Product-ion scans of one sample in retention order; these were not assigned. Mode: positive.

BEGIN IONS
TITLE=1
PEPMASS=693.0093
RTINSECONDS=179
226.1025 100
157.0861 55
70.0608 47
283.1201 32
341.1577 31
244.1120 30
155.0707 28
129.0932 27
198.1097 26
115.0787 25
354.1536 23
185.0788 23
380.1982 20
283.1557 19
195.0993 18
451.2323 18
186.1112 18
337.1255 17
297.1341 17
169.0861 15
323.1487 15
126.0465 15
END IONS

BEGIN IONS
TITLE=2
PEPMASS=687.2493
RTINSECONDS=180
136.0663 100
249.1424 83
277.1353 52
226.1026 47
279.0784 30
248.0702 27
411.1221 27
157.0869 25
70.0609 22
133.0515 20
115.0787 15
251.0849 15
283.1216 15
250.1448 15
155.0707 14
354.1522 12
198.1090 12
185.0795 12
231.0459 12
127.0779 11
129.0939 10
687.2499 10
END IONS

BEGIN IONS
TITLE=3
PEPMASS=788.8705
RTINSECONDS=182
226.1062 100
70.0620 46
155.0730 41
157.0884 37
354.1575 32
244.1162 30
283.1248 29
127.0799 28
341.1628 27
451.2401 27
198.1127 26
115.0807 25
129.0953 22
337.1321 20
297.1400 20
380.2061 19
283.1603 18
185.0824 18
195.1025 17
126.0487 17
186.1141 16
323.1553 15
END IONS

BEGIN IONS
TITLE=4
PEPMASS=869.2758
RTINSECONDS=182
226.1061 100
157.0885 61
283.1252 34
354.1567 32
451.2405 32
185.0815 30
70.0619 29
297.1396 28
155.0732 26
115.0809 25
198.1126 24
341.1644 24
129.0954 24
380.2088 24
337.1318 22
244.1161 22
283.1609 17
195.1018 16
186.1140 14
252.1210 14
243.1309 14
127.0804 14
END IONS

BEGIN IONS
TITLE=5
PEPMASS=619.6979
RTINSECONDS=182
226.1066 100
70.0622 53
157.0885 43
115.0809 33
283.1259 32
185.0821 27
354.1575 27
155.0733 23
141.0950 23
169.0881 23
198.1130 23
84.0399 21
323.1548 21
539.9741 21
101.0655 19
127.0796 19
341.1651 19
243.1315 18
195.1022 18
380.1758 18
244.1169 17
337.1333 17
END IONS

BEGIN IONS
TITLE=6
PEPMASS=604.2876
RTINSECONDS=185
136.0792 100
133.0642 29
248.0944 25
231.0667 22
303.1534 21
521.2588 17
279.1046 14
213.0562 12
86.0995 12
185.0606 9
137.0829 9
230.0837 9
328.6689 9
493.2645 8
251.1096 8
522.2619 7
320.1758 6
202.0871 6
171.0454 6
411.1608 6
249.1658 5
504.2340 5
END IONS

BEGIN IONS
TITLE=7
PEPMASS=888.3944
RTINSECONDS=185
365.1552 100
202.0879 50
478.2415 47
888.3940 35
411.1617 23
366.1578 20
641.3084 19
136.0796 16
524.2483 13
479.2444 13
277.1622 11
248.0944 11
756.3372 10
249.1665 9
279.1054 8
450.2466 8
337.1598 8
461.2155 8
642.3116 8
433.2200 7
687.3152 7
613.3130 6
END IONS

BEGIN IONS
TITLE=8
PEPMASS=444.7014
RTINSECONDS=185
136.0794 100
202.0877 78
133.0644 21
157.0652 19
185.0607 18
365.1548 17
174.0919 12
320.1325 10
137.0829 10
249.1669 10
231.0674 9
203.0901 8
115.0536 7
88.0422 6
213.0565 5
119.0523 5
87.0582 5
233.0981 5
248.0941 4
250.1255 4
366.1572 4
167.0496 4
END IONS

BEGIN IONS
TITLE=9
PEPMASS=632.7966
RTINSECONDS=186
136.0795 100
248.0944 38
133.0645 37
231.0669 35
279.1044 24
357.1815 17
578.2834 14
137.0827 13
213.0563 12
348.6689 12
86.0989 12
230.0824 11
377.2020 10
251.1086 10
411.1625 9
193.1035 9
357.6802 9
413.7246 8
185.0615 8
226.1242 8
70.0685 7
249.1656 7
END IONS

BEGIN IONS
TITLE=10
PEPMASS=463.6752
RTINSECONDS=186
270.1199 100
361.6539 83
261.1143 69
419.1687 65
362.1564 54
318.1375 46
347.1490 46
419.6703 39
107.0523 37
136.0798 36
329.1295 29
311.1309 29
338.1402 26
404.1623 25
319.1317 22
310.1232 22
326.1355 20
455.1617 19
367.1371 17
257.1113 15
110.0747 15
398.1477 14
END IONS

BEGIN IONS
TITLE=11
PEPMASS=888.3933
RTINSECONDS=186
365.1540 100
202.0873 64
478.2406 39
888.3921 24
136.0791 21
411.1609 20
366.1566 19
641.3062 14
248.0939 11
277.1617 11
249.1660 10
479.2429 10
524.2465 10
337.1588 9
279.1045 9
320.1320 8
450.2456 8
433.2185 8
756.3362 7
461.2143 7
642.3098 6
133.0643 5
END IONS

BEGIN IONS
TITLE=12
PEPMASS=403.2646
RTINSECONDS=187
173.1327 100
86.0991 41
201.1282 19
136.0789 13
203.1443 13
174.1355 12
250.1249 7
128.1101 4
END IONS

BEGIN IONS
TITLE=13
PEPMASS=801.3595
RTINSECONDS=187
391.2068 100
278.1204 86
250.1248 79
411.1609 28
136.0795 27
392.2065 26
248.0941 24
279.1094 18
226.1246 16
801.3582 16
249.1655 15
524.2463 14
277.1615 13
251.1249 11
554.2723 11
86.0992 10
133.0642 10
233.0976 9
363.2099 8
374.1807 8
412.1630 7
669.3031 7
END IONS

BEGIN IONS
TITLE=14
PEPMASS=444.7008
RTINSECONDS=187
136.0793 100
202.0869 73
133.0642 26
185.0600 23
157.0649 20
174.0921 15
137.0821 14
365.1527 13
115.0530 12
231.0670 12
320.1330 12
249.1665 9
167.0513 8
88.0417 8
119.0514 7
213.0553 7
87.0570 6
203.0887 6
248.0928 6
321.1379 6
110.0739 5
250.1228 4
END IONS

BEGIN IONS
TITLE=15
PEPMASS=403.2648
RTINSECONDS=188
173.1328 100
86.0991 47
201.1278 18
203.1427 12
136.0789 12
174.1356 5
END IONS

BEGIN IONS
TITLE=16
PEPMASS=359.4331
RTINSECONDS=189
110.0740 100
120.0840 36
231.1315 25
103.0569 13
178.0356 13
176.1235 12
202.1115 9
93.0455 7
83.0626 7
129.1052 6
208.0774 6
225.1039 6
197.1057 6
194.0965 6
239.1244 6
207.0940 5
179.0993 5
152.0850 5
277.1478 5
155.0924 5
111.0756 5
136.0799 5
END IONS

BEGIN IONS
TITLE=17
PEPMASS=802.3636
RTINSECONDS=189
226.1248 100
278.1202 88
391.2063 83
250.1250 77
70.0676 47
127.0904 43
155.0860 41
115.0898 39
283.1478 33
157.1004 31
354.1833 29
244.1356 28
198.1276 26
126.0581 22
195.1176 22
380.2057 21
252.1388 20
227.1279 19
392.2108 19
341.1914 19
323.1776 18
411.1595 18
END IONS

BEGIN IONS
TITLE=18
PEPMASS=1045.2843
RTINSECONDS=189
213.1283 100
226.1242 80
495.2661 55
354.1855 52
451.2393 40
945.5000 37
270.1510 34
155.0856 33
297.1621 33
283.1472 33
380.2381 18
946.4988 18
337.1584 17
496.2698 15
747.3948 15
138.0589 14
243.1506 14
70.0667 14
157.1001 13
214.1326 13
127.0900 13
198.1278 12
END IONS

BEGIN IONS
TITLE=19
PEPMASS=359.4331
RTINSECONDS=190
110.0743 100
120.0845 50
231.1316 14
86.1008 14
197.1090 13
103.0575 13
136.0797 12
152.0862 11
239.1196 9
111.0762 7
84.0826 7
232.1363 7
121.0878 7
225.1039 7
112.0890 6
202.1163 6
165.0591 6
315.1530 6
172.1122 6
83.0640 6
176.1243 5
167.0963 5
END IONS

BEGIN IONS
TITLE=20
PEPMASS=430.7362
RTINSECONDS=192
110.0743 100
231.1319 24
120.0854 23
225.1042 22
271.1749 20
176.1221 17
157.1119 15
136.0777 14
93.0475 10
129.1058 10
247.1380 9
381.2003 8
226.1073 8
111.0793 8
275.1335 8
221.1336 8
169.1106 8
173.1318 8
70.0667 7
287.1282 7
242.1611 7
285.1352 7
END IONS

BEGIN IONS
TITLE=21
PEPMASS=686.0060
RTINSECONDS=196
226.1261 100
283.1489 83
380.2402 49
70.0683 46
155.0865 45
129.1064 42
127.0907 36
115.0904 35
198.1299 33
283.1848 32
662.3778 31
380.2102 30
266.1226 30
195.1193 29
323.1822 23
126.0589 22
354.1881 22
477.2769 21
186.1293 19
226.0901 18
340.1736 18
565.3226 18
END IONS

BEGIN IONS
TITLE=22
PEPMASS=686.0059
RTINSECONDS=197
226.1256 100
283.1491 77
380.2395 56
129.1062 49
70.0678 49
155.0859 47
283.1850 42
127.0904 32
198.1297 30
195.1190 28
662.3767 28
115.0903 27
266.1221 27
252.1415 23
354.1889 22
86.0991 22
477.2642 21
126.0587 18
612.8363 17
366.2262 17
226.0898 16
323.1835 16
END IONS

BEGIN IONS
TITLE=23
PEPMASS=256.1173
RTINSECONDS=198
238.1063 100
167.0544 79
131.0769 77
139.0352 76
166.0470 51
132.0839 25
240.1039 24
141.0323 21
169.0518 20
167.0318 16
130.0692 15
103.0579 13
168.0457 13
239.1096 11
184.0579 10
220.0953 7
140.0380 6
150.0272 4
182.0417 4
185.1253 4
END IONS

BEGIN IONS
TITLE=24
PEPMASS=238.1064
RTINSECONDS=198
139.0352 100
131.0770 96
167.0544 80
166.0469 55
238.1061 48
132.0841 36
130.0693 30
103.0577 29
141.0323 25
169.0517 19
168.0448 15
150.0276 8
184.0575 8
115.0580 7
140.0372 7
220.0959 6
152.0293 5
END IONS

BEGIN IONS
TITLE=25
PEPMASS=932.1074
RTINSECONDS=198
226.1257 100
283.1485 58
155.0863 45
582.2678 37
380.2389 35
127.0903 33
70.0677 32
129.1065 27
198.1296 26
115.0903 24
697.2961 24
283.1861 24
477.2927 23
724.3870 23
126.0591 22
453.2221 22
574.3466 21
195.1179 20
339.1765 19
252.1426 18
266.1213 17
724.8892 17
END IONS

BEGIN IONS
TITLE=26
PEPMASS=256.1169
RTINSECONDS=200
131.0768 100
139.0349 97
238.1060 90
167.0542 90
166.0466 60
132.0837 31
141.0320 25
169.0516 24
240.1033 22
130.0689 20
103.0576 19
167.0310 17
168.0452 15
184.0573 12
239.1090 10
220.0949 7
140.0381 7
150.0270 6
185.1252 5
115.0578 4
END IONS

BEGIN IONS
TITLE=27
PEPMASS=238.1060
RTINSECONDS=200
139.0350 100
131.0767 89
167.0542 68
166.0462 51
238.1057 41
132.0836 37
130.0688 27
141.0320 26
103.0574 25
169.0514 15
168.0457 11
167.0304 10
150.0279 10
115.0581 8
184.0575 7
140.0384 6
152.0282 5
END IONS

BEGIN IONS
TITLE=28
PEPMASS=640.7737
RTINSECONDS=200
136.0795 100
133.0645 28
248.0971 25
70.0684 24
279.1055 21
231.0688 20
226.1267 17
283.1484 16
213.0573 15
249.1675 12
155.0890 11
251.1126 11
127.0905 10
230.0834 10
377.1566 8
394.1826 8
259.1061 8
202.0856 8
365.1529 8
411.1629 8
137.0842 8
266.1193 7
END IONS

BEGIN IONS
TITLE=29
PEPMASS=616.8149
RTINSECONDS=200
147.0806 100
130.0536 95
258.1158 89
241.0882 73
254.1312 42
240.1046 31
540.0179 30
612.3629 30
188.0760 21
276.1245 21
294.1740 21
84.0469 20
271.1583 18
183.1540 16
104.0560 16
129.0700 15
367.2169 15
388.7017 14
102.0597 13
70.0675 13
195.0825 13
259.1203 12
END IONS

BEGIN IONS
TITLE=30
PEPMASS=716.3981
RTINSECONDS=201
496.2504 100
298.1837 83
280.1730 81
500.3197 75
383.1658 73
627.3489 65
514.2622 65
185.0966 53
365.1535 47
167.0857 44
411.2700 42
497.2553 35
501.3225 33
478.2423 33
716.3978 29
628.3517 25
609.3399 25
468.2568 22
383.2754 22
486.2658 21
515.2681 21
401.1765 21
END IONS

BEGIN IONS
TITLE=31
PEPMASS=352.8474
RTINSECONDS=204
110.0744 100
120.0840 35
225.1048 20
152.0841 16
112.0889 14
70.0664 11
111.0777 9
167.0965 9
277.1463 7
197.1053 7
179.0993 7
122.0750 7
310.6637 6
208.0798 5
251.1237 5
93.0481 5
165.0784 5
310.1638 5
115.0896 5
216.1340 5
339.1843 5
180.0838 4
END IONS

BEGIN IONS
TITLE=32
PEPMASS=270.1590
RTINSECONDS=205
196.0841 100
149.0873 33
181.0598 13
132.0610 12
131.0532 10
197.0870 8
148.0792 6
131.0055 5
134.0634 4
164.0329 4
198.0820 4
END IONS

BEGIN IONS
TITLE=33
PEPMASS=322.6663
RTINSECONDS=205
246.0404 100
248.0394 42
110.0739 35
247.0433 15
167.0539 11
150.0275 8
199.0438 7
84.0835 7
136.0775 7
249.0406 6
169.0522 4
END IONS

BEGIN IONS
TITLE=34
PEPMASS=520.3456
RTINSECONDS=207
133.0896 100
136.0791 78
110.0737 73
89.0619 47
177.1160 36
129.1052 31
87.0478 27
492.2224 24
84.0825 23
231.1299 20
285.1408 18
70.0683 17
221.1414 17
378.6960 16
240.1060 16
234.1368 15
END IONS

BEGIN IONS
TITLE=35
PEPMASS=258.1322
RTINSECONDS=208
168.0620 100
170.0593 26
116.0654 16
151.0351 16
115.0576 12
169.0652 7
153.0345 5
132.0842 5
133.0917 5
END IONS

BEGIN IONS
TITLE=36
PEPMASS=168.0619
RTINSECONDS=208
115.0573 100
116.0646 84
151.0352 20
168.0614 19
133.0927 16
132.0830 16
125.0186 13
153.0389 12
117.0621 11
149.0184 8
118.0684 8
84.9614 5
124.0932 5
91.0594 5
END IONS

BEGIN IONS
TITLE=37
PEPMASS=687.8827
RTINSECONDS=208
687.8835 100
480.2949 15
229.1610 12
631.8425 6
631.3396 6
383.2415 5
481.2958 5
618.3271 4
70.0682 4
268.1479 4
496.7681 4
252.1431 3
155.0858 3
434.7473 3
434.2405 3
497.2704 3
358.1945 3
632.3476 3
367.2090 2
286.1859 2
384.2424 2
619.3305 2
END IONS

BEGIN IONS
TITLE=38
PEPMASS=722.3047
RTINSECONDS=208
136.0801 100
248.0943 47
231.0670 43
133.0652 37
279.1050 22
336.1281 18
251.1066 18
411.1614 14
230.0826 13
365.1569 13
202.0885 12
249.1656 11
213.0576 10
129.1076 9
422.1803 8
233.0981 7
110.0746 7
87.0575 7
226.1284 7
221.0993 7
137.0826 7
643.2524 7
END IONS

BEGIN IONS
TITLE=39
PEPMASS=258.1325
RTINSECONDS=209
168.0623 100
170.0588 25
116.0649 18
151.0349 17
115.0578 16
167.0537 9
139.0346 9
131.0768 8
169.0628 8
132.0846 7
153.0340 6
238.1058 6
133.0919 6
131.0059 4
166.0466 4
END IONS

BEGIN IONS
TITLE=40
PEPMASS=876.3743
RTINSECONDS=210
316.1955 100
244.1358 30
185.0969 29
403.2296 25
317.1976 19
219.1399 18
582.2666 17
157.1020 16
453.2202 13
697.2960 11
226.1243 10
244.0996 9
311.1804 9
622.3402 9
70.0676 8
408.1960 8
339.1754 8
583.2683 7
147.0803 7
283.1474 7
380.2390 7
298.1845 7
END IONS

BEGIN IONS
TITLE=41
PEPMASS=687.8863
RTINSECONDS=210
687.8850 100
480.2910 16
229.1615 13
631.3435 12
155.0854 9
618.3165 8
383.2396 6
309.6657 6
268.1469 6
286.1883 5
70.0682 5
434.2440 5
481.3011 5
497.2687 5
129.1056 4
252.1392 4
115.0917 4
367.2093 3
448.2531 3
545.3019 3
632.3363 3
573.8075 3
END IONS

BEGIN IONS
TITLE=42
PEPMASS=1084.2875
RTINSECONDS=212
244.1365 100
933.5132 52
933.0096 40
740.4023 38
582.2663 35
934.0139 34
740.0682 33
380.2396 31
226.1240 28
623.3677 28
453.2196 27
622.6777 24
740.7373 23
697.2952 22
749.0777 22
622.3389 20
339.1755 19
354.1859 19
283.1496 17
86.0983 17
311.1790 17
796.3660 16
END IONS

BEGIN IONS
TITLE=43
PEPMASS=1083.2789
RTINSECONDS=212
244.1360 100
933.5115 44
933.0131 43
582.2675 40
740.0684 29
740.4022 29
380.2391 29
623.3657 29
697.2932 28
283.1462 26
934.0070 25
622.3438 22
740.7397 22
226.1244 21
796.3688 20
749.0765 20
622.6714 20
339.1786 19
354.1864 17
245.1381 17
453.2182 15
749.4094 14
END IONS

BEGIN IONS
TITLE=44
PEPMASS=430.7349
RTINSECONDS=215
216.1282 100
110.0742 26
159.0674 24
115.0419 17
217.1307 15
123.1206 11
99.0467 9
136.0798 8
231.1272 7
271.0628 7
225.1051 6
84.0830 6
102.0955 6
86.0984 6
176.0957 5
120.0825 5
129.1048 5
271.1781 5
111.0795 4
END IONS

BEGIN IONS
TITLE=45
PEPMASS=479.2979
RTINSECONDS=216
120.0838 100
233.1700 67
86.0988 42
261.1657 31
110.0746 16
234.1741 14
199.1853 11
219.1392 8
121.0881 6
136.0796 5
129.1040 4
END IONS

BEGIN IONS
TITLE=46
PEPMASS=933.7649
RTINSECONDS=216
244.1351 100
710.3590 33
485.2488 26
582.2655 23
226.1232 17
245.1375 16
467.2338 15
428.2237 14
711.3641 12
147.0812 12
453.2172 12
86.0998 11
881.4228 11
244.0963 11
339.1750 11
283.1482 10
697.2976 9
167.0853 9
680.2748 8
796.3598 8
280.1716 7
227.1073 7
END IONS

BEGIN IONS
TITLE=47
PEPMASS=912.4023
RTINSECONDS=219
415.2653 100
555.2565 49
266.1565 45
185.0966 41
670.2842 40
167.0861 37
284.1668 36
426.2093 36
231.1762 33
502.2990 29
416.2700 27
769.3524 26
254.1204 24
187.1120 17
353.1934 15
556.2547 15
381.1867 15
244.0988 15
228.1402 14
256.1711 14
671.2838 13
359.1294 13
END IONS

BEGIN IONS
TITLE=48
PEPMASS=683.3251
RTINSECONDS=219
136.0787 100
226.1239 61
292.1378 37
181.1011 31
166.0916 29
267.1403 27
517.2535 25
389.1933 24
120.0843 24
264.1460 15
84.0466 14
110.0743 12
645.3106 11
198.1295 10
137.0814 10
286.1849 10
164.0736 10
185.1676 10
237.1290 9
275.1087 9
86.1000 9
337.1608 8
END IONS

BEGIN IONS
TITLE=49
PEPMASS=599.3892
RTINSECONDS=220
286.1832 100
215.1445 44
187.1494 41
183.1542 34
211.1486 31
287.1868 15
189.1295 10
70.0675 8
385.2524 7
314.2147 5
END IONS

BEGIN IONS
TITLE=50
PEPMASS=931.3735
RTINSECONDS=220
882.3900 100
882.8887 98
885.3950 93
885.8953 67
931.3775 67
226.1231 61
501.2814 57
155.0848 56
415.2636 52
779.4280 50
183.1553 45
211.1487 42
70.0679 41
883.3842 39
779.0941 39
101.0734 39
167.0888 38
501.7838 38
455.1877 37
779.7655 37
886.3945 36
127.0902 35
END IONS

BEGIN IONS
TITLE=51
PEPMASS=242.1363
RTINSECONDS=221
168.0616 100
170.0587 26
151.0349 14
116.0649 13
115.0574 9
169.0647 8
153.0346 5
133.0919 4
END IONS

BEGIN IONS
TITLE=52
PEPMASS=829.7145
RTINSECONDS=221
398.2121 100
173.0963 98
226.1243 94
116.0735 43
582.2621 41
283.1464 36
339.1740 36
381.1852 32
311.1777 30
244.1001 24
453.2209 24
185.0983 24
697.2926 21
399.2215 21
167.0850 20
640.3131 19
408.1993 19
226.0877 19
391.1706 18
298.1825 17
680.2657 17
86.0989 17
END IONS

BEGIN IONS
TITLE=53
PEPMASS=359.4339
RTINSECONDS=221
110.0742 100
120.0848 49
118.0890 32
231.1322 15
176.1214 12
225.1066 11
111.0759 10
136.0796 10
93.0466 8
194.0985 8
235.1284 8
84.0827 7
212.1224 7
103.0566 7
251.1573 7
191.0654 6
197.1075 6
198.1142 6
121.0865 6
86.1006 5
95.0637 5
207.0920 5
END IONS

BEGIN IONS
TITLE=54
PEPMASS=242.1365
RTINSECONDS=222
168.0617 100
131.0764 24
170.0588 23
116.0651 22
151.0345 16
115.0574 15
166.0459 8
169.0648 7
139.0346 6
132.0830 6
153.0342 6
133.0918 6
130.0684 5
END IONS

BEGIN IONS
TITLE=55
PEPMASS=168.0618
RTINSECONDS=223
116.0652 100
115.0572 90
130.0685 45
131.0753 33
168.0614 29
153.0380 14
151.0333 12
132.0833 11
133.0912 10
117.0628 10
118.0695 7
125.0189 7
91.0569 7
152.0308 5
END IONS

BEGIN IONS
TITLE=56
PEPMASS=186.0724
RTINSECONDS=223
130.0684 100
131.0756 77
116.0651 46
115.0571 22
103.0569 19
168.0616 17
139.0353 12
132.0803 9
151.0346 8
133.0904 6
141.0318 5
153.0342 5
104.0642 5
139.0073 4
117.0640 4
125.0185 4
END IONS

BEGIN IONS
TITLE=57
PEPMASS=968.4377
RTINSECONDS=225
203.1446 100
582.2631 77
500.3186 73
86.0995 65
298.1851 50
185.0984 46
339.1758 44
697.2962 41
280.1751 40
796.3641 38
411.2695 35
583.2640 33
167.0866 33
254.1206 33
453.2238 32
359.1284 25
311.1788 23
244.1000 22
501.3268 22
587.3516 21
698.2947 20
204.1471 19
END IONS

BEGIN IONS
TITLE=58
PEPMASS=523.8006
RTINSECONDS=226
120.0841 100
136.0792 71
143.1216 61
438.2446 49
226.1247 45
195.1178 45
116.0733 40
248.1346 33
133.0648 26
420.2353 25
323.1790 24
171.1174 23
126.0589 23
439.2455 22
341.1918 21
389.2275 20
227.1111 17
70.0674 16
98.0628 14
517.2914 13
415.2457 13
392.2388 12
END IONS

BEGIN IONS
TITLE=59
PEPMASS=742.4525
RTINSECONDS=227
211.1501 100
310.2191 86
312.1632 53
528.3509 45
425.2485 42
183.1543 35
524.3212 35
311.2239 23
637.4090 20
423.3079 20
187.1115 15
426.2538 13
215.1085 12
525.3254 12
397.2555 11
529.3571 11
282.2231 11
213.1662 10
424.3093 9
313.1682 8
212.1554 8
185.1699 7
END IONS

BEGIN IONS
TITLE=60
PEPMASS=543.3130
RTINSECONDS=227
200.1441 100
86.0989 38
183.1174 30
254.1312 26
155.1216 23
228.1393 22
367.2166 19
249.0777 15
384.2439 15
141.1061 14
201.1479 12
88.0416 9
271.1586 8
134.0484 8
229.1374 8
138.0947 8
497.3320 7
237.1032 7
356.2490 6
199.1861 6
225.1775 6
469.3344 6
END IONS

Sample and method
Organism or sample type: Homo sapiens
Instrument: maXis
Extract: methanol
Material: saliva
Time: time point 7
Dataset: SEED - Saliva Metabolomics
Tags: SEED, Saliva
Accession: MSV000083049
